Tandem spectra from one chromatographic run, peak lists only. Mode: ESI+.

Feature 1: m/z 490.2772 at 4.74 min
mz & Int. \\
173.128 & 1.000 \\
129.103 & 0.262 \\
205.118 & 0.232 \\
244.129 & 0.223 \\
159.114 & 0.209 \\
226.118 & 0.205 \\
201.123 & 0.198 \\
391.200 & 0.186 \\
118.087 & 0.172 \\
209.090 & 0.138 \\
120.082 & 0.136 \\
233.164 & 0.104 \\
261.163 & 0.090 \\
128.107 & 0.084 \\
187.109 & 0.084 \\
155.118 & 0.078 \\
357.223 & 0.077 \\
373.191 & 0.074 \\

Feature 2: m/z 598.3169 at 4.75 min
mz & Int. \\
171.149 & 1.000 \\
136.076 & 0.931 \\
199.144 & 0.795 \\
417.715 & 0.619 \\
129.101 & 0.353 \\
120.083 & 0.312 \\
499.249 & 0.311 \\
159.092 & 0.300 \\
256.145 & 0.289 \\
172.150 & 0.279 \\
137.081 & 0.274 \\
369.187 & 0.264 \\
284.139 & 0.245 \\
125.072 & 0.232 \\
450.242 & 0.218 \\
551.293 & 0.218 \\
263.130 & 0.208 \\
187.101 & 0.202 \\

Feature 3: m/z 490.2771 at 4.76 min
mz & Int. \\
173.129 & 1.000 \\
129.103 & 0.348 \\
244.129 & 0.324 \\
205.118 & 0.298 \\
226.117 & 0.242 \\
159.114 & 0.229 \\
201.124 & 0.186 \\
233.165 & 0.157 \\
120.081 & 0.154 \\
118.087 & 0.148 \\
304.166 & 0.113 \\
373.184 & 0.104 \\
391.195 & 0.102 \\
174.132 & 0.097 \\
186.125 & 0.087 \\
187.109 & 0.087 \\
476.285 & 0.081 \\
209.093 & 0.077 \\

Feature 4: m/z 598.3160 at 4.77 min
mz & Int. \\
136.075 & 1.000 \\
199.144 & 0.757 \\
171.149 & 0.663 \\
417.719 & 0.390 \\
284.138 & 0.263 \\
418.215 & 0.260 \\
256.144 & 0.254 \\
159.091 & 0.254 \\
230.114 & 0.213 \\
137.078 & 0.169 \\
551.293 & 0.164 \\
385.186 & 0.163 \\
552.294 & 0.157 \\
200.149 & 0.153 \\
499.739 & 0.137 \\
125.071 & 0.136 \\
344.176 & 0.130 \\
120.081 & 0.126 \\

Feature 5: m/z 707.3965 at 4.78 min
mz & Int. \\
243.133 & 1.000 \\
171.112 & 0.991 \\
413.239 & 0.864 \\
136.075 & 0.837 \\
284.196 & 0.668 \\
295.166 & 0.625 \\
385.246 & 0.455 \\
215.138 & 0.427 \\
143.118 & 0.379 \\
129.102 & 0.362 \\
414.242 & 0.293 \\
132.103 & 0.283 \\
277.120 & 0.283 \\
210.108 & 0.277 \\
537.293 & 0.266 \\
406.196 & 0.264 \\
386.249 & 0.248 \\
249.125 & 0.246 \\

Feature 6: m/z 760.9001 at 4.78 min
mz & Int. \\
201.123 & 1.000 \\
129.103 & 0.392 \\
173.090 & 0.278 \\
229.117 & 0.278 \\
219.133 & 0.271 \\
155.074 & 0.239 \\
288.136 & 0.217 \\
587.263 & 0.200 \\
251.130 & 0.192 \\
312.150 & 0.190 \\
716.405 & 0.187 \\
187.115 & 0.186 \\
301.156 & 0.186 \\
202.122 & 0.182 \\
344.151 & 0.178 \\
431.189 & 0.176 \\
200.141 & 0.170 \\
257.123 & 0.164 \\

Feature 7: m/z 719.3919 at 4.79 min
mz & Int. \\
286.176 & 1.000 \\
169.097 & 0.832 \\
494.272 & 0.442 \\
120.082 & 0.389 \\
466.280 & 0.301 \\
141.102 & 0.299 \\
607.357 & 0.269 \\
608.353 & 0.180 \\
287.183 & 0.175 \\
110.072 & 0.162 \\
387.224 & 0.159 \\
215.137 & 0.151 \\
189.121 & 0.148 \\
187.143 & 0.140 \\
281.142 & 0.136 \\
280.136 & 0.130 \\
229.153 & 0.125 \\
159.090 & 0.123 \\

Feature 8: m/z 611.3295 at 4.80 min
mz & Int. \\
611.329 & 1.000 \\
609.325 & 0.419 \\
129.104 & 0.320 \\
486.256 & 0.285 \\
343.161 & 0.249 \\
226.081 & 0.247 \\
173.121 & 0.243 \\
217.083 & 0.228 \\
470.260 & 0.219 \\
591.311 & 0.200 \\
334.122 & 0.192 \\
471.281 & 0.183 \\
180.098 & 0.176 \\
282.181 & 0.170 \\
102.061 & 0.168 \\
598.258 & 0.168 \\
133.082 & 0.165 \\
592.206 & 0.165 \\

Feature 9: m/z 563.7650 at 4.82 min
mz & Int. \\
237.123 & 1.000 \\
110.073 & 0.658 \\
136.077 & 0.512 \\
120.081 & 0.428 \\
235.120 & 0.330 \\
209.109 & 0.272 \\
129.104 & 0.258 \\
382.181 & 0.258 \\
162.102 & 0.250 \\
497.211 & 0.206 \\
193.095 & 0.197 \\
207.126 & 0.194 \\
242.183 & 0.180 \\
215.137 & 0.176 \\
265.119 & 0.175 \\
101.074 & 0.174 \\
192.103 & 0.163 \\
302.124 & 0.162 \\

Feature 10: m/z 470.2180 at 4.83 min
mz & Int. \\
167.071 & 1.000 \\
209.080 & 0.513 \\
347.173 & 0.243 \\
168.072 & 0.175 \\
110.071 & 0.167 \\
210.083 & 0.161 \\
295.189 & 0.155 \\
388.174 & 0.132 \\
330.180 & 0.130 \\
282.142 & 0.124 \\
178.134 & 0.118 \\
181.104 & 0.117 \\
164.071 & 0.116 \\
120.083 & 0.113 \\
210.108 & 0.111 \\
112.088 & 0.109 \\
318.136 & 0.104 \\
136.077 & 0.097 \\

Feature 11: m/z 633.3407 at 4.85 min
mz & Int. \\
633.336 & 1.000 \\
305.160 & 0.202 \\
630.832 & 0.193 \\
229.148 & 0.148 \\
136.075 & 0.135 \\
631.315 & 0.128 \\
631.361 & 0.127 \\
261.129 & 0.118 \\
172.115 & 0.110 \\
356.124 & 0.109 \\
181.046 & 0.108 \\
129.099 & 0.107 \\
133.086 & 0.104 \\
630.333 & 0.104 \\
159.095 & 0.100 \\
349.176 & 0.100 \\
590.246 & 0.100 \\
287.179 & 0.099 \\

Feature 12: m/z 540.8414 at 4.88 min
mz & Int. \\
284.125 & 1.000 \\
239.151 & 0.830 \\
155.081 & 0.816 \\
352.232 & 0.600 \\
482.342 & 0.570 \\
256.176 & 0.520 \\
203.139 & 0.490 \\
454.348 & 0.485 \\
483.351 & 0.437 \\
215.137 & 0.373 \\
177.051 & 0.312 \\
397.199 & 0.312 \\
227.176 & 0.291 \\
256.129 & 0.291 \\
369.206 & 0.263 \\
539.230 & 0.260 \\
369.259 & 0.258 \\
486.260 & 0.253 \\

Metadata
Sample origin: Homo sapiens
MS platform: maXis
Study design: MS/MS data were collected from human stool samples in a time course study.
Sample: method: maXis instrument, MS/MS; material: stool
Dataset: Human Stool Study from Human Stool
Tags: Human, Time Course, Stool
